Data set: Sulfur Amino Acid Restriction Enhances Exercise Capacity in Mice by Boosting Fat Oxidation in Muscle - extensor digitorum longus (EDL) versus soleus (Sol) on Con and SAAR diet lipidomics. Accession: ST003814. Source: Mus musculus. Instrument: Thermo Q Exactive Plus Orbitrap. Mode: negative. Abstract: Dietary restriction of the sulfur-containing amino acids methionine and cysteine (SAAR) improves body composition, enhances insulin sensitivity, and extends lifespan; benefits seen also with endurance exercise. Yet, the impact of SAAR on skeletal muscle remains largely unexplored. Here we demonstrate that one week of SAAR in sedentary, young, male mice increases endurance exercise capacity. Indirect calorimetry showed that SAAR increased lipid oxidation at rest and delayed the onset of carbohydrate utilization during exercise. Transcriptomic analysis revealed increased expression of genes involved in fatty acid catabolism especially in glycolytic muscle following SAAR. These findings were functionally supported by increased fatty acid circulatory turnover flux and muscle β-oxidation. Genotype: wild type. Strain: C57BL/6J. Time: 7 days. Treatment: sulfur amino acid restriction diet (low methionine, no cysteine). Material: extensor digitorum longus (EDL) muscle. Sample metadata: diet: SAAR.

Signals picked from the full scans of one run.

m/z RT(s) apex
788.660 725 1.8e5
219.891 726 6.2e5
457.143 726 5.5e5
448.273 726 5.1e5
477.431 726 5.1e5
263.949 726 3.2e5
285.206 726 2.9e5
468.186 726 2.9e5
223.886 726 1.6e5
221.889 728 4.8e5
563.504 728 3.8e5
565.520 728 3.3e5
231.087 728 2.2e5
966.761 728 2.2e5
283.569 728 2.0e5
341.223 729 6.4e5
436.206 729 2.0e5
273.135 730 6.4e5
919.881 730 3.8e5
655.421 730 3.3e5
509.494 730 3.2e5
368.241 730 3.1e5
346.283 730 2.3e5
339.269 730 2.1e5
245.103 730 2.1e5
463.345 730 2.0e5
505.228 730 1.7e5
499.364 730 1.7e5
323.295 730 1.4e5
211.134 730 1.3e5
647.476 730 1.2e5
671.586 732 7.8e5
451.343 732 3.9e5
958.560 732 1.9e5
421.299 732 1.7e5
560.447 732 1.6e5
621.371 732 1.6e5
409.369 732 1.1e5
459.228 732 1.0e5
611.526 732 9.6e4
494.400 733 7.0e5
883.534 733 5.0e5
806.498 733 4.9e5
734.310 733 3.5e5
615.443 733 2.2e5
813.598 733 2.0e5
907.535 733 1.9e5
255.822 733 1.4e5
582.416 733 1.4e5
557.397 733 9.9e4
645.412 733 9.5e4
873.569 733 8.5e4
750.305 735 1.9e5
666.472 735 1.6e5
798.530 735 1.4e5
924.596 735 1.2e5
816.519 735 8.8e4
421.330 735 8.6e4
295.264 736 3.8e5
987.620 736 2.6e5
939.849 736 2.0e5
793.503 736 1.9e5
393.299 736 1.8e5
796.596 736 1.5e5
257.819 736 1.4e5
484.343 736 1.3e5
596.568 736 1.2e5
597.564 737 3.5e5
701.584 737 1.1e5
769.502 737 8.6e4
702.587 737 8.5e4
816.564 739 3.2e5
951.525 739 2.6e5
904.571 739 2.3e5
359.296 739 1.3e5
858.529 739 1.2e5
913.583 739 1.2e5
314.221 739 9.7e4
372.317 740 6.2e5
732.294 740 5.4e5
349.269 740 2.4e5
375.289 740 2.1e5
303.233 740 2.0e5
600.485 740 2.0e5
369.210 740 1.9e5
427.246 740 1.8e5
337.236 740 1.7e5
387.309 740 1.3e5
374.293 740 1.1e5
967.756 740 9.2e4
413.217 742 2.7e5
505.463 742 2.3e5
454.265 742 1.6e5
640.516 742 1.5e5
419.296 742 1.3e5
570.474 743 4.4e5
543.455 743 3.8e5
496.312 743 1.3e5
446.328 743 1.2e5
868.532 743 8.4e4
577.520 744 4.2e5
484.306 744 4.1e5
832.513 744 3.9e5
773.535 744 1.8e5
479.447 744 1.5e5
639.262 744 1.3e5
589.482 744 1.0e5
710.012 744 8.4e4
383.317 746 3.7e5
810.529 746 2.6e5
778.503 746 9.9e4
446.364 747 6.6e5
896.567 747 4.4e5
422.320 747 2.6e5
464.294 747 1.3e5
523.510 747 1.2e5
670.615 747 1.1e5
551.468 747 8.4e4
882.529 749 4.5e5
795.519 749 1.3e5
796.517 749 1.3e5
503.432 749 9.1e4
816.519 750 5.6e5
417.301 750 2.9e5
930.586 750 2.7e5
605.377 750 1.8e5
709.433 750 1.7e5
449.254 750 1.4e5
798.530 750 1.3e5
774.533 750 1.2e5
521.374 750 9.7e4
655.422 752 2.7e5
997.581 752 1.7e5
830.534 753 4.6e5
806.534 753 2.7e5
940.547 753 2.5e5
771.518 753 1.9e5
635.562 753 1.4e5
778.595 753 1.2e5
430.332 753 9.3e4
721.503 754 7.7e5
844.533 754 3.7e5
724.622 754 3.1e5
721.647 754 3.0e5
738.485 754 2.1e5
575.235 754 1.6e5
931.591 754 1.5e5
365.342 756 3.8e5
835.535 756 2.8e5
551.504 756 2.6e5
697.603 756 2.1e5
364.322 756 1.4e5
397.312 756 1.1e5
434.309 757 5.9e5
411.348 757 2.5e5
794.498 757 1.4e5
414.301 757 1.1e5
459.188 757 9.0e4
747.566 759 7.0e5
846.530 759 7.0e5
975.620 759 6.2e5
734.310 759 5.8e5
978.594 759 5.1e5
379.283 759 4.1e5
375.291 759 1.6e5
780.595 759 1.3e5
737.285 759 1.1e5
521.494 760 5.2e5
750.305 760 2.1e5
821.607 760 1.4e5
675.268 760 1.3e5
658.278 760 1.1e5
966.563 760 1.1e5
335.296 760 1.0e5
648.249 760 1.0e5
584.489 760 9.5e4
710.266 760 8.4e4
397.332 761 6.6e5
665.573 761 2.2e5
888.575 761 1.4e5
806.608 761 1.1e5
433.311 761 9.0e4
633.474 761 8.8e4
591.536 761 8.7e4
774.507 763 5.4e5
504.348 763 5.3e5
842.580 763 1.9e5
251.165 763 9.9e4
608.571 763 9.1e4
639.448 763 8.5e4
782.476 764 1.1e5
670.563 764 9.5e4
549.416 766 3.3e5
829.521 766 2.5e5
418.296 766 1.4e5
612.413 766 1.1e5
638.581 766 9.7e4
750.530 767 6.3e5
223.028 767 2.1e5
732.590 767 1.9e5
705.571 767 1.4e5
850.538 768 2.5e5
800.547 768 2.0e5
644.242 768 2.0e5
254.249 768 1.6e5
439.416 768 1.1e5
313.079 768 1.0e5
239.060 768 8.8e4
353.343 770 5.6e5
732.295 770 2.1e5
991.552 770 1.7e5
416.022 770 1.1e5
283.417 770 1.0e5
861.549 771 7.0e5
804.518 771 6.9e5
323.296 771 1.5e5
758.477 773 3.9e5
967.553 773 2.7e5
471.442 773 1.5e5
894.502 773 1.5e5
486.359 773 1.3e5
686.568 773 1.1e5
801.550 773 1.0e5
660.461 773 9.0e4
812.502 774 7.3e5
870.547 774 4.1e5
379.358 774 2.8e5
968.560 774 2.7e5
790.631 774 1.8e5
634.296 774 1.5e5
924.550 774 1.3e5
714.508 774 1.1e5
831.558 774 1.1e5
523.473 774 9.8e4
462.367 774 8.8e4
822.530 775 4.9e5
765.610 775 4.1e5
565.520 775 1.9e5
257.240 775 1.1e5
425.400 775 1.0e5
515.374 775 8.7e4
243.160 775 8.4e4
894.548 777 2.7e5
751.577 777 2.7e5
501.066 777 1.1e5
758.615 777 8.7e4
819.649 777 8.5e4
283.413 777 8.5e4
764.500 778 2.5e5
658.277 778 2.2e5
519.348 778 1.5e5
753.450 778 1.5e5
648.249 778 1.4e5
503.063 778 1.1e5
377.086 778 1.1e5
309.102 778 1.0e5
664.292 778 9.8e4
900.552 778 8.8e4
627.500 780 5.8e5
550.333 780 3.4e5
411.348 780 2.8e5
652.287 780 2.5e5
779.295 780 2.1e5
651.594 780 1.8e5
505.353 780 1.2e5
675.267 780 9.3e4
892.489 780 8.8e4
856.511 781 6.3e5
938.512 781 1.5e5
773.533 782 6.6e5
810.529 782 4.9e5
874.560 782 3.5e5
737.285 782 1.7e5
844.549 782 1.4e5
720.295 782 1.3e5
612.414 782 8.7e4
381.337 782 8.6e4
430.332 784 6.6e5
623.562 784 2.3e5
830.533 784 1.4e5
902.553 784 1.2e5
328.286 784 1.1e5
710.266 784 1.1e5
745.609 785 4.9e5
535.509 785 3.8e5
521.384 785 2.9e5
537.379 785 2.6e5
685.396 785 2.2e5
821.535 785 2.1e5
920.518 785 1.9e5
947.910 785 1.3e5
975.817 785 1.1e5
929.794 785 9.5e4
955.845 785 9.0e4
725.427 785 8.7e4
789.632 785 8.7e4
510.395 787 4.5e5
737.539 787 2.8e5
461.363 787 2.5e5
803.654 787 2.5e5
637.578 787 2.3e5
663.637 787 2.3e5
795.591 787 2.2e5
607.567 787 2.1e5
739.407 787 2.1e5
866.536 787 1.8e5
437.400 787 1.7e5
919.880 787 1.5e5
609.438 787 1.4e5
793.627 787 1.3e5
426.060 787 1.3e5
282.280 787 1.1e5
449.361 787 1.1e5
751.649 787 9.3e4
777.632 788 6.7e5
932.600 788 4.4e5
687.542 788 4.4e5
787.657 788 2.9e5
424.062 788 2.3e5
732.294 788 2.2e5
605.551 788 2.2e5
918.587 788 2.2e5
487.262 788 2.1e5
663.593 788 1.9e5
908.517 788 1.6e5
621.582 788 1.6e5
600.330 788 1.4e5
803.616 788 1.2e5
435.327 788 1.0e5
989.833 788 9.5e4
633.583 788 8.9e4
808.491 789 7.1e5
551.540 789 2.8e5
588.477 789 2.1e5
866.495 789 1.3e5
816.481 789 1.1e5
802.539 789 1.0e5
635.563 789 1.0e5
653.572 789 9.5e4
548.016 789 8.9e4
655.421 791 8.0e5
639.442 791 4.5e5
787.619 791 3.9e5
519.478 791 3.9e5
686.478 791 2.8e5
794.535 791 2.0e5
801.637 791 1.9e5
284.260 791 1.8e5
612.272 791 1.3e5
617.552 791 1.3e5
313.238 791 1.1e5
816.654 791 1.1e5
241.144 791 1.0e5
924.573 792 5.7e5
825.631 792 5.2e5
967.879 792 4.5e5
939.849 792 3.2e5
773.640 792 3.0e5
771.626 792 2.5e5
654.303 792 2.2e5
991.937 792 2.1e5
645.580 792 2.0e5
977.794 792 1.7e5
407.283 792 1.7e5
818.608 792 1.7e5
567.535 792 1.5e5
540.276 792 1.4e5
396.273 792 1.2e5
813.635 792 1.1e5
223.134 792 1.0e5
683.606 793 6.0e5
750.305 793 5.5e5
949.765 793 3.4e5
920.561 793 3.1e5
807.631 793 2.6e5
981.767 793 2.5e5
743.988 793 2.3e5
841.599 793 2.1e5
745.952 793 2.0e5
797.537 793 1.9e5
808.550 793 1.9e5
451.415 793 1.8e5
718.967 793 1.6e5
744.300 793 1.6e5
849.678 793 1.5e5
389.308 793 1.5e5
857.558 795 2.3e5
239.129 795 1.2e5
849.637 795 9.1e4
740.499 796 7.4e5
690.507 796 4.6e5
479.374 796 4.2e5
549.416 796 3.8e5
311.126 796 3.8e5
367.322 796 2.7e5
765.217 796 2.4e5
826.632 796 1.7e5
822.503 796 1.4e5
821.643 796 1.1e5
489.301 796 1.1e5
